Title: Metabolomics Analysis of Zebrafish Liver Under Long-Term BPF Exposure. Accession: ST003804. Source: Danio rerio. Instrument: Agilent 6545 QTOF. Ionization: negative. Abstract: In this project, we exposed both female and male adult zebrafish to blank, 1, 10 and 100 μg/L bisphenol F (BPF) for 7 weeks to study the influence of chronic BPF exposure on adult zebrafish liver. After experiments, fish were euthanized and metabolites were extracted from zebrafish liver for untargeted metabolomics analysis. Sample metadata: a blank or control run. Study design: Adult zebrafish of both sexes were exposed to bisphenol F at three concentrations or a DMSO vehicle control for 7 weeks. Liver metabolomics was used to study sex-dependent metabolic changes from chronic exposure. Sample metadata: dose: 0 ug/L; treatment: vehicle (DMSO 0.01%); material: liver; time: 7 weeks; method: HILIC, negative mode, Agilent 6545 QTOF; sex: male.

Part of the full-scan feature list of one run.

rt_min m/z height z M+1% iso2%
0.98 337.3 2.4e3 1 24 -
0.98 349.3 1.7e3 - - -
0.98 307.3 1.7e3 1 25 -
0.98 305.2 1.4e3 - - -
0.98 331.3 1.4e3 - - -
0.98 911.6 1.1e3 - - -
0.98 357.3 1.1e3 - - -
0.98 499.3 1.0e3 - - -
0.98 832.5 9.4e2 1 50 -
0.98 355.3 9.3e2 - - -
0.98 860.5 7.1e2 1 49 -
0.98 862.6 5.9e2 - - -
0.98 905.5 4.8e2 - - -
0.99 255.2 2.1e5 1 11 1
0.99 279.2 1.6e5 1 12 -
0.99 281.3 1.1e5 1 12 -
0.99 301.2 5.0e4 1 14 29
0.99 249.0 4.8e4 - - -
0.99 883.5 1.8e4 1 40 -
0.99 885.6 1.3e4 1 36 9
0.99 806.5 8.2e3 1 38 19
0.99 454.2 4.8e3 1 24 -
0.99 881.5 4.6e3 1 44 -
0.99 909.5 1.6e3 1 53 -
0.99 267.2 1.5e3 - - -
0.99 305.2 1.4e3 - - -
0.99 857.5 1.3e3 1 54 27
0.99 907.5 1.3e3 1 47 -
0.99 855.5 1.1e3 1 51 -
0.99 271.2 9.1e2 - - -
0.99 332.2 7.6e2 - - -
0.99 315.2 7.2e2 - - -
0.99 297.2 6.3e2 - - -
0.99 820.5 5.9e2 - - -
0.99 621.4 5.6e2 - - -
0.99 325.2 5.4e2 - - -
0.99 424.2 5.4e2 - - -
0.99 299.3 4.9e2 - - -
1.01 429.4 3.2e4 1 23 4
1.01 253.2 8.9e3 1 16 -
1.01 277.2 6.9e3 1 17 -
1.01 378.2 2.7e3 1 17 -
1.01 275.2 1.6e3 - - -
1.01 309.2 1.2e3 - - -
1.01 269.1 8.6e2 - - -
1.01 555.3 8.1e2 - - -
1.01 697.3 7.8e2 - - -
1.01 635.5 6.7e2 - - -
1.01 659.5 5.9e2 - - -
1.01 343.2 5.8e2 - - -
1.01 425.3 5.8e2 - - -
1.01 440.2 5.6e2 - - -
1.01 637.5 4.6e2 - - -
1.03 309.2 4.2e3 - - -
1.03 241.2 1.5e3 - - -
1.03 336.3 1.5e3 - - -
1.03 513.3 1.2e3 - - -
1.03 251.2 9.4e2 - - -
1.03 536.5 7.2e2 - - -
1.03 445.4 6.7e2 - - -
1.03 239.1 6.3e2 - - -
1.03 249.2 6.3e2 - - -
1.03 661.5 5.9e2 - - -
1.03 415.3 4.7e2 - - -
1.03 442.2 4.5e2 - - -
1.04 293.2 1.2e5 1 11 1
1.04 762.5 4.3e4 1 35 15
1.04 790.5 8.8e3 1 39 17
1.04 788.5 5.0e3 1 38 -
1.04 227.2 4.3e3 1 16 -
1.04 786.5 4.2e3 1 44 -
1.04 746.5 2.1e3 - - -
1.04 738.5 1.4e3 1 38 -
1.04 236.1 1.2e3 - - -
1.04 822.5 9.3e2 - - -
1.04 221.2 8.4e2 - - -
1.04 776.5 7.5e2 - - -
1.04 205.2 6.7e2 - - -
1.04 239.1 6.3e2 - - -
1.04 817.6 6.1e2 - - -
1.04 748.5 5.9e2 - - -
1.04 247.2 5.1e2 - - -
1.04 225.2 4.6e2 - - -
1.04 760.5 4.6e2 - - -
1.06 515.3 5.3e4 1 21 -
1.06 736.5 3.6e3 1 42 -
1.06 938.6 3.4e3 1 49 -
1.06 912.5 2.8e3 1 47 13
1.06 199.2 1.8e3 - - -
1.06 960.6 1.8e3 1 57 29
1.06 920.6 1.1e3 1 43 -
1.06 914.6 1.0e3 1 39 -
1.06 934.6 6.5e2 1 70 -
1.06 101.1 4.5e2 - - -
1.08 866.6 2.3e5 1 46 13
1.08 840.5 3.4e4 1 36 24
1.08 892.6 1.9e4 1 36 -
1.08 850.6 1.3e4 1 40 -
1.08 890.6 1.0e4 1 46 -
1.08 852.6 7.2e3 1 37 13
1.08 894.6 6.3e3 1 40 16
1.08 880.6 3.4e3 1 45 -
1.08 824.5 2.3e3 1 41 -
1.08 846.6 2.0e3 1 38 -
1.08 882.6 1.5e3 1 57 23
1.08 802.6 1.4e3 1 53 -
1.08 876.6 1.2e3 1 45 -
1.08 848.6 1.1e3 1 47 -
1.08 501.3 9.7e2 1 34 -
1.08 826.6 9.6e2 1 52 -
1.08 878.6 9.1e2 1 53 -
1.08 266.6 7.7e2 - - -
1.08 874.6 7.6e2 1 50 -
1.08 932.6 5.9e2 1 55 -
1.08 828.6 5.0e2 - - -
1.08 834.6 5.0e2 - - -
1.08 912.6 4.5e2 - - -
1.09 820.6 3.0e4 1 33 7
1.09 818.6 2.2e4 1 35 -
1.09 844.6 3.6e3 1 37 -
1.09 864.5 3.2e3 - - -
1.09 804.6 1.9e3 1 44 21
1.09 816.5 1.2e3 - - -
1.09 538.3 1.1e3 1 32 -
1.09 346.1 1.1e3 - - -
1.09 888.5 7.8e2 1 51 -
1.09 794.6 6.7e2 - - -
1.09 183.0 5.9e2 - - -
1.11 171.1 2.8e3 - - -
1.13 248.1 1.1e3 - - -
1.13 116.9 6.0e2 - - -
1.14 157.1 1.4e4 1 8 -
1.14 226.2 7.5e2 - - -
1.14 381.2 6.5e2 - - -
1.16 364.2 1.6e3 - - -
1.16 260.1 1.0e3 - - -
1.16 245.0 8.2e2 - - -
1.18 545.3 1.5e3 1 30 -
1.19 531.3 1.7e6 1 29 7
1.19 529.3 1.1e4 1 24 -
1.19 763.6 4.6e3 1 36 11
1.19 69.0 9.1e2 - - -
1.19 155.1 6.8e2 - - -
1.21 498.3 2.2e4 1 21 5
1.21 113.0 5.2e3 - - -
1.21 143.1 1.6e3 - - -
1.21 115.1 4.9e2 - - -
1.21 735.5 4.9e2 - - -
1.23 517.3 2.5e3 1 26 -
1.24 524.3 5.3e3 1 26 10
1.24 650.4 2.0e3 1 26 -
1.24 610.4 1.5e3 - - -
1.24 506.3 1.3e3 - - -
1.24 185.0 1.1e3 - - -
1.24 545.3 9.2e2 1 53 -
1.24 481.2 6.5e2 - - -
1.24 220.1 5.6e2 - - -
1.26 582.3 1.2e4 1 21 -
1.26 480.3 1.1e4 1 21 -
1.26 628.3 9.5e3 1 28 10
1.26 584.4 9.1e3 1 22 -
1.26 129.1 3.2e3 - - -
1.26 619.3 3.2e3 1 29 -
1.26 478.3 2.1e3 - - -
1.26 436.3 1.4e3 - - -
1.26 643.3 1.0e3 - - -
1.26 129.1 9.5e2 - - -
1.26 264.1 9.3e2 - - -
1.26 568.3 9.2e2 - - -
1.26 262.1 8.6e2 - - -
1.26 435.2 7.4e2 - - -
1.26 352.3 7.3e2 - - -
1.26 290.1 7.0e2 - - -
1.26 612.3 5.6e2 - - -
1.26 494.3 5.0e2 - - -
1.28 556.3 2.1e5 1 18 2
1.28 452.3 1.9e4 1 18 -
1.28 540.3 1.1e4 1 21 -
1.28 91.0 1.0e4 1 5 -
1.28 547.3 9.8e3 1 26 -
1.28 580.3 6.3e3 - - -
1.28 409.2 4.3e3 - - -
1.28 103.0 3.8e3 - - -
1.28 570.3 2.6e3 - - -
1.28 617.3 2.1e3 - - -
1.28 237.1 2.1e3 1 27 -
1.28 599.3 1.8e3 - - -
1.28 476.3 1.3e3 - - -
1.28 75.0 6.3e2 - - -
1.28 121.0 5.3e2 - - -
1.29 242.1 4.6e4 1 9 3
1.29 514.3 3.0e4 - - -
1.29 234.1 3.5e3 - - -
1.33 84.0 2.3e3 - - -
1.33 89.0 6.8e2 - - -
1.33 416.0 6.8e2 - - -
1.34 184.1 4.8e2 - - -
1.34 215.0 4.7e2 - - -
1.36 173.0 2.2e3 - - -
1.36 171.0 8.8e2 - - -
